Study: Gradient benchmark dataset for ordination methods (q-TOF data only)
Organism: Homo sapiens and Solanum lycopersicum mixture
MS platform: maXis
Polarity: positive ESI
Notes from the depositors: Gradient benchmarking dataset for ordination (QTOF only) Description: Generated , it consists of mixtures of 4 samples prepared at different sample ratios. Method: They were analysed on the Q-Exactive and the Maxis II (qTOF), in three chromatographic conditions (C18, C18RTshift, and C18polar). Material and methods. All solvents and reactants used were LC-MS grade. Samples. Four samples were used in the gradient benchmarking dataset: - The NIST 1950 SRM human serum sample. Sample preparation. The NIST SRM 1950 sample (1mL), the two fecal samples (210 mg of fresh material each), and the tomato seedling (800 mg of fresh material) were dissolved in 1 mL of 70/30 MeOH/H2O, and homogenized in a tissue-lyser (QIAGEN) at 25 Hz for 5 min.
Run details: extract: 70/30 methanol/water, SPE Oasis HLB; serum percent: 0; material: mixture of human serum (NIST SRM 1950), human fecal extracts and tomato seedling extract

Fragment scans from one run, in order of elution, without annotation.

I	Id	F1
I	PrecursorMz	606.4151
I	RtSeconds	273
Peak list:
98.0954(7%),
114.0910(28%),
142.0821(8%),
147.1155(8%),
148.1256(8%),
159.1200(11%),
161.1344(30%),
162.1381(11%),
173.1317(14%),
255.2107(100%),
256.2172(15%),
273.2200(51%),
298.9788(9%),
435.2702(30%)

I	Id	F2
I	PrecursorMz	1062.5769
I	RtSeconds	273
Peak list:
97.0319(6%),
136.0784(7%),
142.0848(6%),
145.0495(9%),
161.1367(7%),
226.1164(8%),
255.2107(14%),
273.2207(100%),
274.2265(26%),
295.1023(8%),
443.3107(6%),
444.3466(95%),
445.3519(29%),
606.3852(7%)

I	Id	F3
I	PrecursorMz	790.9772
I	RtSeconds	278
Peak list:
85.0292(27%),
97.0293(38%),
115.0411(41%),
127.0429(36%),
133.0517(36%),
145.0508(100%),
146.0573(18%),
163.0591(76%),
223.0606(17%),
259.0797(23%),
295.1035(44%),
325.1160(29%),
428.3516(25%),
590.4052(17%)

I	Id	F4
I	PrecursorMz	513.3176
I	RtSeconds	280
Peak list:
95.0860(16%),
105.0717(20%),
133.1024(54%),
135.1177(39%),
147.1187(17%),
149.1341(19%),
161.1337(26%),
171.1189(21%),
175.1494(16%),
185.1366(18%),
241.1968(31%),
259.2080(100%),
277.2178(23%),
351.2528(26%)

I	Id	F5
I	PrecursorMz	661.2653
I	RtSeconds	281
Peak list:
559.1608(3%),
559.2181(27%),
560.2209(12%),
561.2170(9%),
587.2180(9%),
588.2181(4%),
589.2041(2%),
602.0231(2%),
619.1244(3%),
619.2399(100%),
620.2444(47%),
621.2397(28%),
622.2465(5%)

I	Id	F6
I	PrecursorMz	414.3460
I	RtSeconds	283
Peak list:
114.0930(11%),
126.1270(9%),
149.1336(11%),
161.1332(91%),
162.1370(17%),
213.1662(8%),
253.2001(15%),
255.2127(11%),
271.2056(100%),
272.2110(18%),
273.2224(16%),
396.3260(76%),
397.3283(31%),
398.3352(11%)

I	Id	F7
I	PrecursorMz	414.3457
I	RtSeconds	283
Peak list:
114.0922(10%),
124.1131(7%),
126.1288(12%),
149.1349(7%),
159.1177(6%),
161.0996(6%),
161.1336(86%),
162.1372(10%),
213.1650(7%),
253.1958(13%),
271.2074(100%),
272.2104(23%),
396.3256(82%),
397.3271(23%)

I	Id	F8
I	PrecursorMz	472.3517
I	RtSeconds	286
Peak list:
149.0963(18%),
161.1331(35%),
163.1133(8%),
271.2062(100%),
272.2118(17%),
383.2940(16%),
384.3003(7%),
394.3127(14%),
395.2951(6%),
395.3156(7%),
412.3205(84%),
413.3254(29%),
454.3280(6%),
455.3291(5%)

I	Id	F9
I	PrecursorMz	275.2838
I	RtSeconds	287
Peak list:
106.0883(47%),
137.0588(12%),
174.1079(8%),
186.9369(8%),
203.9410(9%),
212.2479(16%),
230.2514(40%),
256.2636(100%),
257.2646(21%)

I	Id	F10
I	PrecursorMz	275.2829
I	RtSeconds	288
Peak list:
88.0763(31%),
89.0786(8%),
95.0524(6%),
102.0935(28%),
106.0873(42%),
212.2365(14%),
230.1828(5%),
230.2501(33%),
231.2557(8%),
256.2645(100%),
257.2664(30%),
275.2794(61%)

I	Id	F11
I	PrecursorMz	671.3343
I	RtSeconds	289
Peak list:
99.0834(1%),
177.0581(1%),
203.0522(1%),
239.0584(1%),
344.6521(1%),
365.1094(1%),
509.2730(12%),
510.2753(3%),
511.2858(1%),
539.2834(1%),
582.0187(1%),
597.2814(1%),
602.0261(2%),
671.3243(100%)

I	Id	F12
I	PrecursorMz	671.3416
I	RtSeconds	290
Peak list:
263.1276(4%),
321.0488(4%),
344.1503(4%),
347.0897(13%),
365.1061(20%),
416.3507(4%),
421.1351(18%),
509.2735(100%),
510.2770(28%),
511.2861(8%),
597.2814(8%),
602.0344(7%)

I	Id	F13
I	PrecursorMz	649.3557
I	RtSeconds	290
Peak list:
121.1026(17%),
123.1178(11%),
133.1038(15%),
135.1162(20%),
147.1189(11%),
149.1326(24%),
159.1168(16%),
173.1365(13%),
205.1960(12%),
215.1831(66%),
216.1848(11%),
233.1917(100%),
251.1999(14%),
307.2254(26%)

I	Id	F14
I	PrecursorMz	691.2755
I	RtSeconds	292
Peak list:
182.1313(11%),
303.1914(12%),
409.1615(100%),
410.1644(23%),
411.1655(10%),
513.1627(14%),
540.0158(13%),
601.2361(11%),
602.0241(17%),
632.2328(17%),
660.2429(19%),
661.2448(13%),
676.2350(17%),
678.2416(13%)

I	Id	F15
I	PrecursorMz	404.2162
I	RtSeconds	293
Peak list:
85.0285(5%),
93.0677(8%),
94.0759(5%),
105.0717(100%),
106.0753(14%),
111.0471(12%),
117.9616(6%),
119.0509(11%),
121.0658(69%),
129.0563(17%),
131.0903(5%),
161.0111(7%),
185.0128(10%),
373.9696(7%)

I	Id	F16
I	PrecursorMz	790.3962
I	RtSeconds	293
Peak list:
105.0699(55%),
106.0735(7%),
121.0666(27%),
147.0662(7%),
148.0724(5%),
164.0726(6%),
267.1270(12%),
268.1238(5%),
383.0781(5%),
387.1816(24%),
388.1853(6%),
409.1639(100%),
410.1653(25%),
411.1748(6%)

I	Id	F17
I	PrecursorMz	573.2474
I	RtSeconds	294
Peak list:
184.9855(4%),
209.1595(4%),
230.9932(10%),
249.0048(13%),
255.2090(4%),
347.2189(100%),
348.2244(20%),
349.2294(4%),
427.9991(5%),
481.2855(5%),
490.0146(5%),
555.2294(6%),
573.2422(8%)

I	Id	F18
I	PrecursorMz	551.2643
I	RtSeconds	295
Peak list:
107.0874(14%),
121.1019(18%),
131.0860(11%),
133.1033(15%),
135.1184(34%),
149.1335(24%),
159.1175(17%),
173.1337(10%),
215.1808(89%),
216.1837(16%),
233.1906(100%),
234.1939(16%),
307.2295(12%),
325.2373(20%)

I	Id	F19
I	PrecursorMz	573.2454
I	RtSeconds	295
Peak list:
149.0202(6%),
205.0843(3%),
212.9888(3%),
230.9944(10%),
249.0078(4%),
339.2256(4%),
341.0515(8%),
347.1512(4%),
347.2186(100%),
348.2232(22%),
349.2266(3%),
389.2250(4%),
490.0078(4%),
555.2515(3%)

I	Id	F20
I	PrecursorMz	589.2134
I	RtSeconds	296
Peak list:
143.0071(19%),
161.0119(17%),
201.0112(38%),
264.9703(44%),
282.9831(81%),
289.1516(64%),
290.1533(23%),
300.9908(100%),
307.1585(82%),
308.1651(24%),
363.1855(66%),
529.1792(56%),
558.0153(26%),
559.0212(19%)

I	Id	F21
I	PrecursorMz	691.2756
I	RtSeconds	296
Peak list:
513.1812(59%),
514.1881(27%),
555.1924(18%),
600.2288(19%),
601.2187(35%),
602.0197(40%),
614.2364(40%),
659.2325(50%),
660.2436(100%),
661.2434(73%),
662.2407(38%),
663.2604(19%),
673.2486(52%),
674.2549(23%)

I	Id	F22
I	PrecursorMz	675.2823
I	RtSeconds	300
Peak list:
205.1195(3%),
573.1609(3%),
573.2292(20%),
574.2373(10%),
575.2428(6%),
601.2325(12%),
603.2493(3%),
633.1810(5%),
633.2546(100%),
634.2604(51%),
635.2586(24%),
636.2496(8%),
672.3342(8%),
673.3354(6%)

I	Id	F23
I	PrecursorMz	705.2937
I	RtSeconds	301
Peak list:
135.1168(54%),
145.0709(29%),
526.2069(30%),
556.8426(38%),
601.2349(32%),
623.2037(30%),
631.2417(49%),
632.2381(31%),
644.0073(55%),
673.2497(66%),
674.2631(60%),
675.2614(46%),
687.2579(100%),
689.2741(42%)

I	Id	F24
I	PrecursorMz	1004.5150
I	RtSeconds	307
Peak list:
179.0495(35%),
193.1242(12%),
199.1349(8%),
215.1819(13%),
233.0606(19%),
267.1616(42%),
307.2265(40%),
308.0924(100%),
309.0970(10%),
310.0941(14%),
499.3469(17%),
517.3469(10%),
518.3454(9%),
986.4883(8%)

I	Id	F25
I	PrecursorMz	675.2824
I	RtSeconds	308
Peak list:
497.1862(8%),
555.1874(25%),
556.1887(12%),
556.2198(9%),
601.2241(8%),
617.2317(11%),
618.2208(9%),
643.2376(25%),
644.2534(21%),
645.2465(15%),
657.2650(8%),
660.2434(100%),
661.2465(46%),
662.2440(18%)

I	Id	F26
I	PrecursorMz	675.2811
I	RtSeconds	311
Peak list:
497.1807(11%),
498.1844(6%),
556.1974(6%),
557.2039(11%),
616.2194(7%),
617.2195(5%),
643.2401(53%),
644.2473(100%),
645.2482(56%),
646.2504(26%),
647.2551(7%),
657.2563(64%),
658.2562(27%),
659.2580(16%)

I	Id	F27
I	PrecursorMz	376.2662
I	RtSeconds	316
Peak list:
125.0699(10%),
126.0556(10%),
208.1499(16%),
209.1296(95%),
210.1344(10%),
218.1292(38%),
219.1133(9%),
275.1753(39%),
276.1807(13%),
292.2042(64%),
293.1893(64%),
302.1861(100%),
303.1864(12%),
358.2480(12%)

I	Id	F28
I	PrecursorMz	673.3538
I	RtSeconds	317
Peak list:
111.0467(14%),
147.0483(15%),
291.1543(13%),
295.1056(15%),
347.1114(14%),
416.3475(14%),
511.2889(100%),
512.2917(25%),
518.1480(14%),
629.2512(16%),
643.2414(15%),
644.2437(33%),
645.2386(20%)

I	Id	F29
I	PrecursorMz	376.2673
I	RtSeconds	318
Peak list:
125.0740(9%),
126.0558(11%),
208.1458(21%),
209.1297(61%),
210.1345(8%),
218.1324(34%),
219.1137(7%),
275.1762(33%),
292.2015(94%),
293.1869(57%),
294.1886(13%),
302.1882(100%),
303.1920(12%),
358.2483(10%)

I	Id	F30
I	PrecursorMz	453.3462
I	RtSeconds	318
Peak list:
119.0857(17%),
133.1019(23%),
145.1026(30%),
159.1185(39%),
161.1341(20%),
173.1332(23%),
187.1496(32%),
189.1644(50%),
191.1799(18%),
201.1653(100%),
213.1647(29%),
215.1803(42%),
219.1752(49%),
407.3296(23%)
